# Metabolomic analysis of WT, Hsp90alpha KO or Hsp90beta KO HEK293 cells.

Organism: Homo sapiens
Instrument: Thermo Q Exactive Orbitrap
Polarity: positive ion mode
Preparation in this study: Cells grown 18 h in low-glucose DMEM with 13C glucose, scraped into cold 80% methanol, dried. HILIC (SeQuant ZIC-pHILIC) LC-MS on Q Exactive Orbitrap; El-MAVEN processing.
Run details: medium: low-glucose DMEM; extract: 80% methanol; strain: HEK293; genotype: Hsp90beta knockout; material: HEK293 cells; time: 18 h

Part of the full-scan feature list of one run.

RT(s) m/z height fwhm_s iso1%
648 274.122 6.2e4 6 -
648 125.090 5.5e4 32 -
648 153.066 4.8e4 16 -
648 130.097 4.8e4 5 -
649 204.086 2.7e5 12 -
649 126.055 2.1e5 43 -
649 404.160 2.0e5 13 -
649 330.073 1.5e5 7 -
649 234.077 1.3e5 11 -
649 370.052 1.0e5 5 -
649 238.092 9.3e4 6 -
649 353.051 8.7e4 5 -
649 309.087 6.5e4 5 -
649 114.055 6.0e4 18 -
650 331.069 3.0e5 6 -
650 244.112 2.7e5 5 -
650 359.168 2.3e5 7 -
650 399.129 2.3e5 6 -
650 492.195 1.4e5 6 -
650 226.101 1.4e5 7 -
650 514.177 1.2e5 5 -
650 304.032 9.8e4 5 -
651 286.590 3.0e5 5 -
651 222.029 2.4e5 9 -
651 514.136 1.2e5 4 -
653 378.123 3.3e5 5 -
653 294.579 3.2e5 6 -
653 379.118 2.3e5 7 -
653 469.658 2.2e5 6 -
653 84.186 1.5e5 13 -
653 404.235 1.3e5 4 -
654 534.146 2.9e5 9 29
654 184.107 2.9e5 11 -
654 562.184 1.8e5 12 -
655 824.802 2.5e5 5 -
655 744.261 2.2e5 6 -
655 128.071 1.8e5 43 -
656 561.195 3.4e5 8 -
656 184.138 3.3e5 19 -
656 145.639 2.3e5 9 -
656 351.080 2.3e5 18 -
656 100.339 2.2e5 11 -
656 121.785 9.7e4 7 -
657 135.001 3.4e5 11 -
657 733.771 3.1e5 6 92
657 242.126 3.0e5 9 -
657 104.106 2.6e5 12 -
657 79.029 2.0e5 43 -
657 73.377 1.7e5 13 -
657 229.886 1.0e5 11 -
657 714.201 1.0e5 6 -
657 477.160 8.0e4 9 -
657 79.531 6.3e4 11 -
658 86.096 3.3e5 11 -
658 642.239 2.6e5 8 -
658 130.696 2.3e5 6 -
658 265.715 2.3e5 9 -
658 100.337 2.3e5 5 -
658 294.094 1.1e5 18 -
658 352.083 1.1e5 11 -
658 578.226 8.7e4 6 -
660 163.048 2.0e5 12 -
660 794.292 2.0e5 8 -
660 241.498 1.2e5 6 -
660 121.787 1.0e5 11 -
660 71.072 1.0e5 9 -
661 795.279 2.8e5 7 -
661 130.699 2.6e5 6 -
661 540.003 2.6e5 9 -
661 163.051 2.2e5 15 -
661 714.736 2.2e5 8 -
661 146.343 9.4e4 11 -
662 703.746 3.2e5 7 -
662 84.186 2.0e5 8 -
663 522.174 2.5e5 5 -
663 766.257 1.2e5 7 -
664 389.345 2.5e5 33 -
664 183.732 1.8e5 16 -
664 140.011 1.1e5 19 -
664 437.396 1.1e5 5 -
664 83.917 8.8e4 6 -
664 71.072 8.0e4 9 -
665 827.762 1.8e5 7 -
665 919.297 9.8e4 7 -
665 354.090 7.0e4 9 -
667 90.091 2.9e5 53 -
667 86.096 2.6e5 11 -
667 83.918 2.6e5 4 -
667 77.021 1.9e5 16 -
667 312.092 1.8e5 4 -
667 683.468 1.2e5 5 -
668 981.304 2.9e5 9 -
668 889.772 2.0e5 9 168
668 736.230 1.3e5 6 -
668 80.973 1.3e5 15 -
668 79.779 7.1e4 7 -
669 76.021 2.3e5 11 -
669 184.111 2.0e5 7 -
669 184.103 1.9e5 12 -
669 430.185 1.3e5 6 -
669 76.020 9.5e4 16 -
670 151.070 3.2e5 5 -
670 184.048 2.8e5 7 -
670 493.151 2.8e5 11 -
670 122.257 1.8e5 9 -
670 162.022 1.7e5 14 -
671 184.141 1.6e5 14 -
671 369.118 1.4e5 4 -
672 233.059 3.5e5 20 -
672 493.163 2.4e5 22 -
672 308.067 2.3e5 18 -
672 186.052 1.6e5 15 -
672 100.076 1.1e5 6 -
672 952.283 1.0e5 6 -
672 290.080 5.2e4 6 -
672 962.772 4.6e4 9 -
674 235.022 2.3e5 6 -
674 184.045 2.2e5 6 -
674 922.256 1.4e5 7 -
674 696.203 1.3e5 19 -
674 197.164 1.1e5 20 -
675 463.125 2.5e5 13 -
675 399.144 1.6e5 26 -
676 617.173 2.8e5 13 -
676 184.055 2.6e5 7 -
676 184.008 2.4e5 14 -
676 131.047 1.4e5 18 -
676 820.220 1.3e5 13 -
676 101.071 1.2e5 18 -
676 282.118 5.1e4 15 -
677 150.072 1.7e5 13 -
677 85.028 7.3e4 21 -
677 405.197 6.4e4 14 -
678 86.096 2.4e5 15 -
678 170.057 1.7e5 37 -
678 166.097 1.5e5 8 -
678 184.292 1.3e5 7 -
678 176.102 9.9e4 14 -
678 429.056 7.4e4 9 -
680 189.087 2.9e5 12 -
680 150.073 2.5e5 8 -
680 331.126 1.9e5 16 -
680 252.107 1.8e5 13 -
680 202.180 1.7e5 57 -
680 86.353 1.3e5 9 -
680 414.162 6.6e4 13 -
680 556.742 5.0e4 15 -
680 330.062 4.0e4 19 -
681 151.068 1.9e5 12 -
681 151.064 1.4e5 8 -
681 73.707 5.6e4 8 -
682 148.078 3.1e5 6 -
682 130.045 3.0e5 14 -
682 172.060 2.8e5 12 -
682 435.127 2.5e5 13 -
682 153.077 2.3e5 13 -
682 293.091 1.4e5 5 -
682 784.243 1.3e5 9 -
682 134.063 1.3e5 8 -
682 121.668 1.3e5 9 -
682 102.091 1.2e5 375 -
682 130.043 1.2e5 16 -
682 263.049 4.9e4 7 -
682 91.324 4.1e4 7 -
683 514.142 2.6e5 22 -
683 316.076 2.5e5 13 -
683 222.029 1.5e5 26 -
683 206.152 1.4e5 8 -
683 279.128 1.4e5 15 -
683 116.107 1.2e5 9 -
683 141.066 1.2e5 6 -
683 296.090 1.0e5 12 -
683 158.117 2.9e4 6 -
684 499.142 3.4e5 13 -
684 471.140 2.0e5 9 -
684 595.158 1.8e5 13 -
684 623.159 1.4e5 9 -
684 493.122 1.4e5 9 -
684 323.101 1.1e5 12 -
684 332.078 1.1e5 9 -
684 137.071 1.0e5 42 -
684 130.057 9.7e4 14 -
684 208.092 8.9e4 13 -
684 276.119 7.8e4 13 -
684 264.047 3.6e4 12 -
685 170.042 1.2e5 19 -
685 493.090 7.9e4 21 -
685 232.101 7.4e4 18 -
685 131.081 7.3e4 8 -
685 94.052 6.8e4 8 -
685 310.056 6.4e4 12 -
685 529.112 4.0e4 7 -
687 232.140 2.0e5 20 -
687 274.068 1.5e5 9 -
687 317.082 1.2e5 7 -
687 276.084 8.4e4 14 -
687 806.225 6.3e4 11 -
688 353.108 2.6e5 17 -
688 332.068 1.7e5 24 -
688 347.167 1.2e5 11 -
688 192.024 9.8e4 19 -
688 124.039 7.3e4 7 -
688 480.113 6.3e4 12 -
688 82.048 6.2e4 8 -
688 375.089 5.1e4 8 -
688 178.024 2.6e4 14 -
689 144.065 2.9e5 24 -
689 136.051 2.6e5 5 -
689 206.077 1.6e5 51 -
689 535.120 1.0e5 13 -
689 107.070 9.5e4 58 -
689 142.123 9.1e4 7 -
689 666.131 7.4e4 12 -
689 263.054 7.1e4 8 -
689 165.113 5.1e4 7 -
689 98.060 3.9e4 23 -
689 106.779 2.6e4 11 -
690 489.114 1.9e5 13 11
690 174.160 6.0e4 7 -
690 158.081 5.7e4 11 -
690 162.072 2.9e4 9 -
690 951.188 2.7e4 9 -
691 404.235 1.2e5 376 -
691 664.115 6.3e4 23 -
691 117.074 5.0e4 44 -
691 309.129 4.9e4 21 -
691 172.097 4.3e4 33 -
692 201.087 8.9e4 11 -
692 184.101 6.9e4 19 -
692 167.048 6.6e4 13 -
692 184.091 6.4e4 9 -
692 185.092 5.3e4 11 -
692 126.128 5.3e4 41 -
692 93.065 5.2e4 29 -
692 161.092 4.5e4 13 -
692 477.113 4.3e4 19 -
692 773.137 3.4e4 9 -
694 207.058 1.2e5 24 -
694 178.008 9.8e4 11 -
694 452.186 8.3e4 12 -
694 494.130 6.2e4 12 -
694 117.066 5.2e4 38 -
694 258.110 4.9e4 9 -
694 148.014 3.2e4 12 -
695 204.134 1.3e5 14 -
695 129.066 8.2e4 41 -
695 304.032 6.6e4 12 -
695 412.041 6.0e4 17 -
695 339.092 5.6e4 6 -
695 213.142 5.3e4 33 -
695 319.044 5.2e4 11 -
695 157.074 4.8e4 13 -
695 137.065 4.4e4 7 -
695 151.073 2.7e4 6 -
696 304.114 3.4e5 11 13
696 137.055 2.5e5 13 -
696 346.046 2.3e5 30 -
696 116.034 2.2e5 14 -
696 175.071 1.8e5 12 -
696 157.061 1.8e5 13 -
696 352.054 1.3e5 21 -
696 277.103 9.5e4 12 -
696 451.166 9.5e4 12 -
696 194.117 8.0e4 109 -
696 140.002 7.4e4 31 -
696 97.040 7.3e4 28 -
696 99.055 7.1e4 25 -
696 487.179 7.1e4 8 -
696 159.076 5.1e4 15 -
696 135.042 4.8e4 14 -
696 359.148 4.6e4 11 -
696 127.050 4.4e4 23 -
697 74.024 1.4e5 12 -
697 790.103 1.1e5 11 -
697 226.101 8.6e4 19 -
697 175.119 8.3e4 24 -
697 72.081 8.1e4 377 -
697 258.074 7.7e4 13 -
697 318.047 7.3e4 12 -
697 322.070 7.2e4 20 -
697 244.112 6.8e4 24 -
697 299.085 6.7e4 12 -
697 611.197 5.7e4 7 -
697 114.055 5.7e4 22 -
697 479.076 5.2e4 6 -
697 315.149 5.2e4 7 -
697 200.023 4.9e4 24 -
697 89.060 4.3e4 8 -
697 221.104 2.7e4 8 -
698 326.095 2.2e5 12 -
698 306.075 1.5e5 26 -
698 328.125 1.5e5 12 -
698 438.124 1.1e5 13 -
698 206.048 1.0e5 12 -
698 333.086 9.4e4 18 -
698 134.049 8.3e4 12 -
698 110.071 8.0e4 31 -
698 242.063 6.4e4 8 -
698 366.114 6.3e4 7 -
698 229.227 5.1e4 7 -
698 111.092 4.9e4 15 -
698 305.029 4.3e4 7 -
698 273.119 3.7e4 11 -
700 190.107 1.1e5 57 -
700 519.178 1.0e5 23 -
700 271.032 7.3e4 10 -
700 416.142 5.7e4 7 -
700 241.079 5.4e4 13 -
700 177.033 5.3e4 23 -
700 562.142 5.3e4 7 -
700 156.102 4.5e4 42 -
701 105.042 3.0e5 24 -
701 185.071 2.7e5 7 -
701 380.129 2.6e5 10 21
701 203.052 2.0e5 12 -
701 244.079 1.8e5 13 -
701 127.087 1.6e5 382 -
701 263.146 1.5e5 22 -
701 177.062 7.5e4 12 -
701 184.057 7.4e4 7 -
701 383.115 7.0e4 6 -
701 320.065 6.2e4 12 -
701 146.165 4.6e4 24 -
701 540.159 4.4e4 10 -
701 168.077 4.3e4 31 -
701 169.079 3.8e4 17 -
701 184.096 3.6e4 6 -
701 199.108 3.1e4 8 -
702 324.045 2.5e5 12 -
702 337.123 1.8e5 10 -
702 449.116 1.7e5 10 -
702 410.140 1.4e5 11 -
702 111.055 1.3e5 384 -
702 132.065 1.2e5 39 -
702 507.111 1.2e5 11 -
702 485.129 1.1e5 13 -
702 468.135 7.2e4 10 -
702 271.090 6.2e4 8 -
702 290.084 5.8e4 8 -
702 173.128 5.1e4 24 -
702 219.134 4.7e4 16 -
702 275.052 3.3e4 5 -
703 171.113 2.6e5 70 -
703 138.055 1.7e5 16 -
703 268.102 1.5e5 17 -
703 199.044 1.3e5 12 -
703 86.060 1.1e5 368 -
703 609.147 1.1e5 10 -
703 308.066 8.1e4 23 -
703 340.080 5.8e4 14 -
703 350.093 5.5e4 10 -
703 220.101 5.1e4 10 -
703 261.155 5.0e4 13 -
703 238.092 3.3e4 25 -
704 165.051 3.2e5 67 12
704 395.118 2.0e5 11 24
704 234.076 1.9e5 17 -
704 319.161 1.5e5 11 -
704 210.107 1.4e5 12 -
704 228.027 1.4e5 10 -
704 498.145 1.3e5 12 -
704 475.160 8.3e4 13 -
704 492.126 7.8e4 10 -
704 249.053 6.6e4 7 -
704 249.063 5.7e4 16 -
704 234.035 5.3e4 8 -
704 222.144 5.1e4 12 -
704 128.143 5.0e4 363 -
704 301.043 5.0e4 8 -
704 366.070 4.8e4 12 -
704 198.097 4.8e4 14 -
704 182.081 4.8e4 26 -
704 81.053 3.7e4 12 -
704 169.097 3.5e4 19 -
706 302.063 9.5e4 17 -
706 464.234 7.3e4 14 -
706 263.061 6.8e4 16 -
706 171.095 5.8e4 37 -
706 153.066 4.9e4 23 -
706 125.107 4.9e4 49 -
706 373.321 4.1e4 24 -
706 182.032 4.0e4 16 -
706 373.137 3.9e4 8 -
706 422.135 3.7e4 6 -
706 160.097 3.7e4 30 -
706 330.046 3.4e4 8 -
706 220.118 3.2e4 13 -
706 178.071 3.1e4 12 -
707 292.102 1.7e5 16 -
707 338.115 1.5e5 10 -
707 315.129 1.3e5 16 -
707 332.095 6.5e4 8 -
707 265.094 5.5e4 8 -
707 289.161 4.9e4 13 -
707 247.166 4.5e4 8 -
707 151.086 4.4e4 19 -
707 444.118 4.1e4 7 -
707 169.133 4.1e4 20 -
707 333.176 4.1e4 10 -
707 159.076 3.5e4 14 -
